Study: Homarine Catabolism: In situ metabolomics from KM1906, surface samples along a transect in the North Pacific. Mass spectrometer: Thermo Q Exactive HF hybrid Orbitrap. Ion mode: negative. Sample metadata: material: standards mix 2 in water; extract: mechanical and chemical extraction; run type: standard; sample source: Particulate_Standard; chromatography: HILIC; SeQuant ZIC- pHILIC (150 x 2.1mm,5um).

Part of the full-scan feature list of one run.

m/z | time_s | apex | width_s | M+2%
250.094 | 213 | 5.4e5 | 32 | -
106.040 | 214 | 1.1e6 | 5 | -
106.040 | 218 | 1.2e6 | 4 | -
116.927 | 218 | 6.8e5 | 40 | -
96.976 | 218 | 5.6e5 | 6 | -
153.018 | 218 | 2.3e7 | 15 | 1
109.028 | 218 | 2.8e6 | 15 | -
108.020 | 218 | 2.0e6 | 15 | -
152.011 | 218 | 5.6e5 | 21 | -
61.987 | 219 | 3.0e6 | 6 | -
96.976 | 220 | 5.8e5 | 6 | -
115.039 | 221 | 9.9e5 | 33 | -
95.979 | 221 | 8.9e5 | 99 | -
61.987 | 223 | 3.0e6 | 4 | -
281.249 | 224 | 6.2e5 | 4 | -
111.019 | 225 | 4.7e6 | 20 | -
110.991 | 226 | 6.8e5 | 4 | -
106.040 | 228 | 1.8e6 | 4 | -
83.024 | 228 | 9.2e5 | 6 | -
109.040 | 228 | 4.7e5 | 4 | -
96.976 | 230 | 6.1e5 | 16 | -
79.956 | 231 | 1.4e6 | 22 | -
110.991 | 231 | 1.2e6 | 18 | -
108.995 | 232 | 2.3e7 | 22 | -
214.081 | 233 | 4.8e5 | 13 | -
61.987 | 234 | 2.7e6 | 8 | -
282.962 | 235 | 1.4e6 | 24 | -
109.999 | 235 | 5.3e5 | 21 | -
360.939 | 237 | 6.3e5 | 25 | -
122.024 | 242 | 1.0e6 | 8 | -
61.987 | 243 | 2.7e6 | 7 | -
106.040 | 244 | 1.5e6 | 4 | -
96.976 | 246 | 5.5e5 | 6 | -
73.028 | 248 | 6.7e6 | 36 | -
214.082 | 252 | 5.0e5 | 6 | -
61.987 | 254 | 3.6e6 | 11 | -
135.030 | 254 | 1.6e6 | 12 | -
300.870 | 254 | 7.7e5 | 19 | -
126.904 | 256 | 5.3e7 | 14 | -
188.905 | 256 | 1.1e6 | 11 | -
316.739 | 258 | 4.3e5 | 26 | -
61.987 | 262 | 1.1e7 | 13 | -
106.040 | 262 | 2.8e6 | 4 | -
83.024 | 262 | 1.3e6 | 4 | -
109.040 | 262 | 5.2e5 | 4 | -
394.002 | 263 | 5.0e5 | 23 | -
96.976 | 268 | 5.0e5 | 10 | -
137.939 | 270 | 9.2e5 | 6 | -
122.024 | 273 | 2.2e6 | 55 | -
96.976 | 275 | 5.2e5 | 11 | -
134.046 | 276 | 1.1e7 | 36 | -
102.027 | 278 | 1.0e6 | 16 | -
95.979 | 278 | 8.0e5 | 8 | -
166.017 | 280 | 1.8e7 | 34 | 5
266.089 | 280 | 6.4e5 | 35 | -
61.987 | 285 | 3.8e6 | 17 | -
214.080 | 285 | 6.3e5 | 148 | -
132.056 | 287 | 5.1e5 | 6 | -
210.059 | 287 | 4.4e5 | 29 | -
106.040 | 289 | 4.6e6 | 5 | -
107.035 | 289 | 8.7e5 | 6 | -
109.040 | 289 | 6.6e5 | 5 | -
82.040 | 289 | 5.7e5 | 5 | -
205.159 | 291 | 5.4e5 | 446 | -
106.040 | 293 | 3.0e6 | 3 | -
83.024 | 293 | 1.1e6 | 4 | -
137.939 | 294 | 9.5e5 | 87 | -
135.944 | 295 | 2.2e6 | 6 | -
96.976 | 295 | 5.7e5 | 23 | -
106.040 | 297 | 2.7e6 | 4 | -
103.039 | 299 | 7.7e6 | 38 | -
104.042 | 302 | 4.6e5 | 31 | -
61.987 | 303 | 3.3e6 | 9 | -
95.979 | 303 | 7.9e5 | 22 | -
106.040 | 308 | 2.8e6 | 3 | -
135.944 | 308 | 2.2e6 | 11 | -
107.035 | 308 | 5.5e5 | 6 | -
214.081 | 308 | 5.2e5 | 6 | -
109.040 | 308 | 4.4e5 | 5 | -
76.969 | 310 | 2.2e6 | 37 | -
284.268 | 311 | 5.1e5 | 275 | -
61.987 | 317 | 3.7e6 | 10 | -
96.976 | 322 | 6.3e5 | 35 | -
61.987 | 323 | 3.3e6 | 5 | -
61.987 | 328 | 3.4e6 | 6 | -
255.233 | 329 | 2.6e6 | 447 | -
101.005 | 331 | 6.0e5 | 12 | -
135.944 | 332 | 2.0e6 | 12 | -
214.081 | 333 | 5.4e5 | 47 | -
256.236 | 333 | 4.8e5 | 288 | -
61.987 | 336 | 3.3e6 | 12 | -
124.050 | 336 | 7.1e5 | 28 | -
101.042 | 338 | 6.4e5 | 31 | -
103.027 | 343 | 2.7e6 | 20 | -
306.058 | 346 | 1.6e6 | 37 | -
100.039 | 346 | 8.0e5 | 48 | -
101.023 | 347 | 3.8e8 | 70 | -
61.987 | 347 | 3.5e6 | 8 | -
73.028 | 347 | 2.5e6 | 62 | -
83.013 | 347 | 1.9e6 | 66 | -
101.077 | 348 | 4.3e5 | 8 | -
243.062 | 349 | 2.4e6 | 34 | -
135.944 | 349 | 1.7e6 | 49 | -
279.039 | 349 | 5.7e5 | 32 | -
101.042 | 350 | 6.9e5 | 29 | -
101.004 | 351 | 6.9e5 | 33 | -
76.969 | 353 | 2.1e6 | 43 | -
111.019 | 355 | 4.7e6 | 35 | -
61.987 | 357 | 3.3e6 | 8 | -
106.040 | 357 | 1.6e6 | 7 | -
83.024 | 357 | 9.4e5 | 5 | -
109.040 | 357 | 4.8e5 | 6 | -
61.987 | 361 | 3.2e6 | 15 | -
101.005 | 363 | 4.6e5 | 26 | -
106.040 | 364 | 2.0e6 | 5 | -
107.035 | 364 | 5.9e5 | 6 | -
100.970 | 365 | 8.1e5 | 5 | -
101.076 | 365 | 5.3e5 | 13 | -
117.018 | 366 | 7.4e5 | 83 | -
83.024 | 366 | 6.4e5 | 5 | -
100.039 | 367 | 5.4e5 | 21 | -
135.030 | 369 | 2.2e6 | 7 | -
214.080 | 369 | 6.1e5 | 63 | -
76.969 | 370 | 2.2e6 | 8 | -
95.979 | 383 | 9.1e5 | 78 | -
135.030 | 387 | 3.3e6 | 26 | -
135.944 | 390 | 1.2e6 | 15 | -
95.979 | 395 | 8.2e5 | 8 | -
61.987 | 397 | 2.5e6 | 14 | -
329.049 | 400 | 7.4e5 | 33 | -
85.028 | 400 | 6.3e5 | 6 | -
328.045 | 403 | 6.3e6 | 36 | -
172.007 | 403 | 2.9e6 | 23 | -
96.976 | 403 | 6.4e5 | 72 | -
106.980 | 403 | 5.5e5 | 23 | -
298.956 | 404 | 9.4e5 | 30 | -
124.990 | 405 | 2.7e7 | 26 | 5
135.944 | 405 | 1.0e6 | 68 | -
79.956 | 406 | 5.3e5 | 26 | -
418.102 | 407 | 1.2e6 | 23 | -
376.934 | 409 | 6.9e5 | 29 | -
125.994 | 409 | 5.8e5 | 14 | -
210.059 | 411 | 4.4e5 | 26 | -
61.987 | 412 | 2.7e6 | 4 | -
106.040 | 413 | 2.1e6 | 4 | -
83.024 | 413 | 8.3e5 | 9 | -
109.040 | 413 | 5.3e5 | 7 | -
107.035 | 413 | 4.9e5 | 4 | -
87.044 | 414 | 4.7e5 | 151 | -
85.028 | 416 | 3.0e6 | 25 | -
103.039 | 418 | 6.6e7 | 24 | 1
76.969 | 418 | 2.4e6 | 20 | -
137.023 | 421 | 5.0e6 | 21 | -
110.035 | 421 | 6.1e5 | 22 | -
93.033 | 423 | 2.0e6 | 20 | -
61.987 | 424 | 3.3e6 | 13 | -
95.979 | 428 | 1.0e6 | 74 | -
116.927 | 428 | 7.8e5 | 146 | -
61.987 | 429 | 3.2e6 | 15 | -
83.024 | 431 | 6.6e5 | 5 | -
89.023 | 432 | 1.2e6 | 14 | -
116.927 | 432 | 8.7e5 | 4 | -
96.976 | 433 | 6.8e5 | 21 | -
116.927 | 435 | 8.3e5 | 15 | -
292.104 | 436 | 3.8e6 | 28 | 3
466.069 | 436 | 8.0e5 | 19 | -
89.023 | 439 | 1.2e6 | 7 | -
89.023 | 444 | 1.2e6 | 17 | -
106.040 | 445 | 2.5e6 | 4 | -
83.024 | 445 | 9.6e5 | 6 | -
109.040 | 445 | 6.1e5 | 5 | -
107.035 | 445 | 5.3e5 | 5 | -
78.918 | 448 | 3.4e6 | 19 | -
252.884 | 448 | 1.2e6 | 18 | -
330.861 | 448 | 6.2e5 | 18 | -
80.916 | 449 | 4.3e6 | 18 | -
254.882 | 449 | 1.3e6 | 19 | -
332.859 | 452 | 5.9e5 | 19 | -
166.053 | 453 | 1.5e6 | 592 | -
106.040 | 459 | 1.6e6 | 13 | -
107.035 | 459 | 4.7e5 | 8 | -
135.030 | 461 | 8.6e5 | 21 | -
267.074 | 462 | 5.1e6 | 20 | -
61.987 | 463 | 3.2e6 | 9 | -
106.040 | 466 | 1.9e6 | 7 | -
83.024 | 466 | 6.4e5 | 7 | -
107.035 | 466 | 4.7e5 | 8 | -
61.987 | 468 | 3.4e6 | 5 | -
138.038 | 468 | 4.5e5 | 18 | -
138.022 | 472 | 1.2e7 | 15 | 5
137.035 | 472 | 6.3e6 | 19 | -
61.987 | 472 | 3.3e6 | 15 | -
93.045 | 473 | 4.1e6 | 18 | -
116.927 | 473 | 1.1e6 | 36 | -
106.040 | 474 | 1.7e6 | 4 | -
311.988 | 474 | 5.0e5 | 14 | 16
96.976 | 477 | 6.7e5 | 33 | -
61.987 | 486 | 2.7e6 | 5 | -
155.001 | 487 | 3.5e7 | 20 | 4
146.081 | 487 | 8.1e5 | 22 | -
406.944 | 488 | 5.2e5 | 18 | -
106.040 | 491 | 1.3e6 | 5 | -
83.024 | 491 | 5.0e5 | 5 | -
376.092 | 493 | 7.4e5 | 18 | -
96.976 | 493 | 6.1e5 | 14 | -
61.987 | 494 | 2.6e6 | 5 | -
242.078 | 495 | 5.1e6 | 19 | -
61.987 | 498 | 2.8e6 | 13 | -
116.927 | 502 | 9.6e5 | 19 | -
150.041 | 503 | 1.7e6 | 18 | -
106.040 | 504 | 2.5e6 | 4 | -
132.056 | 504 | 4.4e5 | 4 | -
83.024 | 504 | 7.5e5 | 5 | -
107.035 | 504 | 7.4e5 | 5 | -
109.040 | 504 | 6.6e5 | 5 | -
233.103 | 505 | 7.8e5 | 16 | -
96.976 | 505 | 7.0e5 | 7 | -
116.927 | 506 | 1.1e6 | 16 | -
258.056 | 507 | 4.6e5 | 21 | -
182.012 | 508 | 1.5e6 | 17 | -
256.059 | 510 | 1.4e6 | 19 | -
95.979 | 511 | 1.1e6 | 44 | -
208.934 | 511 | 7.4e5 | 19 | -
96.976 | 511 | 7.2e5 | 14 | -
106.040 | 513 | 1.3e6 | 9 | -
61.987 | 514 | 2.6e6 | 10 | -
154.017 | 518 | 7.6e5 | 4 | -
71.013 | 519 | 8.0e5 | 19 | -
106.040 | 520 | 1.3e6 | 15 | -
107.035 | 520 | 4.5e5 | 6 | -
61.987 | 522 | 2.9e6 | 7 | -
232.924 | 522 | 1.0e6 | 56 | -
116.927 | 524 | 1.2e6 | 14 | -
214.080 | 524 | 4.9e5 | 298 | -
375.108 | 531 | 7.2e5 | 22 | -
230.103 | 532 | 6.3e5 | 15 | -
186.113 | 533 | 4.6e5 | 15 | -
154.017 | 535 | 2.0e7 | 20 | -
327.983 | 535 | 7.5e5 | 20 | -
405.960 | 535 | 6.3e5 | 23 | -
61.987 | 543 | 2.7e6 | 8 | -
96.976 | 543 | 7.0e5 | 25 | -
106.040 | 545 | 2.5e6 | 4 | -
83.024 | 545 | 8.0e5 | 4 | -
109.040 | 545 | 7.1e5 | 6 | -
107.035 | 545 | 6.9e5 | 6 | -
227.045 | 548 | 1.3e6 | 23 | -
282.084 | 550 | 6.4e6 | 19 | -
455.097 | 550 | 3.1e6 | 23 | -
187.097 | 550 | 4.8e5 | 43 | -
116.927 | 551 | 1.2e6 | 53 | -
194.905 | 552 | 1.3e6 | 91 | -
456.101 | 554 | 6.5e5 | 21 | -
784.150 | 556 | 2.8e6 | 17 | -
391.571 | 556 | 2.2e6 | 18 | -
216.124 | 556 | 4.8e5 | 18 | -
95.975 | 558 | 4.4e5 | 30 | -
106.040 | 560 | 2.1e6 | 5 | -
107.035 | 560 | 7.3e5 | 4 | -
132.056 | 560 | 5.2e5 | 7 | -
219.087 | 561 | 2.9e6 | 13 | -
109.039 | 561 | 5.5e5 | 12 | -
83.024 | 561 | 5.3e5 | 12 | -
61.987 | 562 | 2.7e6 | 9 | -
96.976 | 562 | 7.1e5 | 7 | -
141.066 | 570 | 1.4e7 | 15 | -
315.032 | 570 | 1.2e6 | 13 | 8
283.078 | 570 | 7.1e5 | 21 | -
305.123 | 573 | 7.4e5 | 13 | -
362.157 | 574 | 6.1e5 | 12 | -
172.957 | 576 | 5.5e6 | 87 | -
96.976 | 576 | 7.5e5 | 13 | -
154.946 | 577 | 2.3e6 | 86 | -
61.987 | 578 | 2.6e6 | 6 | -
173.957 | 578 | 5.7e5 | 88 | -
106.040 | 581 | 1.8e6 | 4 | -
83.024 | 581 | 5.1e5 | 5 | -
107.035 | 581 | 4.9e5 | 4 | -
304.104 | 585 | 4.3e5 | 21 | -
548.177 | 586 | 2.1e6 | 18 | -
262.093 | 586 | 1.2e6 | 27 | -
96.976 | 586 | 7.3e5 | 12 | -
126.002 | 587 | 5.2e5 | 8 | -
85.028 | 588 | 1.1e6 | 15 | -
103.039 | 589 | 1.7e7 | 17 | -
117.018 | 589 | 4.8e6 | 17 | -
239.115 | 589 | 3.9e6 | 18 | -
203.056 | 589 | 3.4e6 | 17 | -
549.180 | 589 | 4.8e5 | 16 | -
124.006 | 590 | 1.3e7 | 20 | 1
214.081 | 590 | 4.5e5 | 15 | -
297.972 | 593 | 7.2e5 | 26 | -
253.093 | 597 | 5.4e6 | 16 | -
344.040 | 597 | 5.4e6 | 16 | -
378.108 | 598 | 5.2e5 | 15 | -
116.927 | 599 | 8.9e5 | 10 | -
61.987 | 599 | 2.5e6 | 9 | -
189.076 | 599 | 6.4e5 | 17 | -
345.044 | 599 | 6.1e5 | 17 | -
139.960 | 608 | 4.9e5 | 11 | -
116.927 | 611 | 1.1e6 | 41 | -
96.976 | 611 | 7.5e5 | 24 | -
61.987 | 614 | 2.7e6 | 14 | -
96.976 | 619 | 7.6e5 | 8 | -
106.040 | 622 | 1.9e6 | 8 | -
664.118 | 622 | 1.7e6 | 16 | 8
107.035 | 622 | 7.1e5 | 7 | -
331.555 | 622 | 5.2e5 | 14 | -
61.987 | 625 | 2.8e6 | 12 | -
96.976 | 629 | 7.8e5 | 26 | -
187.060 | 637 | 2.5e6 | 20 | -
578.187 | 637 | 5.1e5 | 13 | -
165.018 | 639 | 4.9e5 | 109 | -
327.983 | 640 | 6.9e5 | 18 | -
154.017 | 642 | 1.6e7 | 21 | -
195.050 | 645 | 1.4e7 | 27 | -
405.960 | 645 | 5.2e5 | 22 | -
116.927 | 647 | 8.4e5 | 7 | -
106.040 | 649 | 2.2e6 | 5 | -
107.035 | 649 | 5.9e5 | 6 | -
109.040 | 649 | 5.8e5 | 7 | -
83.024 | 649 | 5.6e5 | 7 | -
96.976 | 654 | 7.8e5 | 7 | -
61.987 | 656 | 3.0e6 | 23 | -
214.081 | 656 | 4.5e5 | 39 | -
135.944 | 657 | 1.1e6 | 12 | -
135.944 | 660 | 1.2e6 | 7 | -
96.976 | 660 | 6.5e5 | 5 | -
61.987 | 661 | 2.9e6 | 11 | -
157.061 | 665 | 9.1e5 | 14 | -
106.040 | 666 | 2.0e6 | 5 | -
107.035 | 666 | 6.3e5 | 4 | -
132.056 | 666 | 4.6e5 | 5 | -
346.056 | 669 | 2.1e6 | 20 | -
116.927 | 669 | 8.1e5 | 4 | -
96.976 | 671 | 6.9e5 | 11 | -
61.987 | 673 | 2.8e6 | 6 | -
135.944 | 674 | 1.4e6 | 20 | -
146.045 | 675 | 2.5e6 | 16 | -
96.976 | 677 | 7.3e5 | 5 | -
662.102 | 679 | 1.7e6 | 16 | 6
540.054 | 679 | 4.6e5 | 16 | -
106.040 | 680 | 2.4e6 | 5 | -
107.035 | 680 | 7.3e5 | 6 | -
83.024 | 680 | 5.7e5 | 9 | -
91.029 | 680 | 4.5e5 | 5 | -
225.099 | 682 | 4.7e6 | 19 | -
61.987 | 686 | 2.7e6 | 9 | -
248.973 | 687 | 7.3e6 | 859 | -
152.001 | 689 | 2.6e6 | 17 | 6
135.944 | 690 | 1.6e6 | 10 | -
109.040 | 690 | 4.9e5 | 7 | -
88.039 | 691 | 1.1e6 | 16 | -
96.976 | 692 | 7.4e5 | 14 | -
138.022 | 693 | 3.7e6 | 9 | -
138.022 | 698 | 5.0e6 | 13 | -
203.056 | 698 | 9.8e5 | 16 | -
96.976 | 699 | 7.5e5 | 11 | -
61.987 | 702 | 2.6e6 | 7 | -
95.979 | 702 | 1.3e6 | 191 | -
107.035 | 705 | 7.2e5 | 4 | -
83.024 | 705 | 5.7e5 | 7 | -
61.987 | 707 | 2.7e6 | 8 | -
135.944 | 707 | 1.8e6 | 35 | 38
106.040 | 710 | 3.9e6 | 4 | -
107.035 | 710 | 1.3e6 | 4 | -
109.040 | 710 | 1.0e6 | 4 | -
83.024 | 710 | 8.4e5 | 4 | -
132.056 | 710 | 7.0e5 | 6 | -
91.029 | 710 | 5.6e5 | 5 | -
194.939 | 713 | 4.7e5 | 38 | -
154.946 | 714 | 4.2e6 | 89 | -
232.924 | 714 | 2.2e6 | 48 | -
173.957 | 714 | 1.2e6 | 80 | -
174.954 | 714 | 7.8e5 | 83 | -
155.946 | 716 | 4.6e5 | 49 | -
172.957 | 717 | 1.1e7 | 129 | -
310.902 | 717 | 8.6e5 | 47 | 19
292.891 | 717 | 7.9e5 | 45 | -
107.035 | 718 | 1.5e6 | 4 | -
83.024 | 718 | 1.3e6 | 4 | -
109.040 | 718 | 1.2e6 | 4 | -
91.029 | 718 | 8.5e5 | 5 | -
145.051 | 718 | 7.9e5 | 8 | -
116.927 | 718 | 7.6e5 | 16 | -
68.013 | 718 | 5.3e5 | 5 | -
65.013 | 718 | 4.9e5 | 5 | -
136.050 | 718 | 4.8e5 | 7 | -
92.024 | 718 | 4.5e5 | 4 | -
61.987 | 720 | 2.8e6 | 10 | -
96.976 | 720 | 8.4e5 | 38 | -
61.987 | 725 | 2.8e6 | 8 | -
558.064 | 726 | 2.1e6 | 13 | 4
147.029 | 726 | 8.7e5 | 43 | -
171.006 | 727 | 2.3e6 | 14 | -
106.040 | 730 | 1.6e6 | 7 | -
214.081 | 732 | 4.6e5 | 29 | -
73.028 | 733 | 8.1e6 | 15 | -
61.987 | 733 | 2.6e6 | 4 | -
135.944 | 733 | 1.4e6 | 37 | -
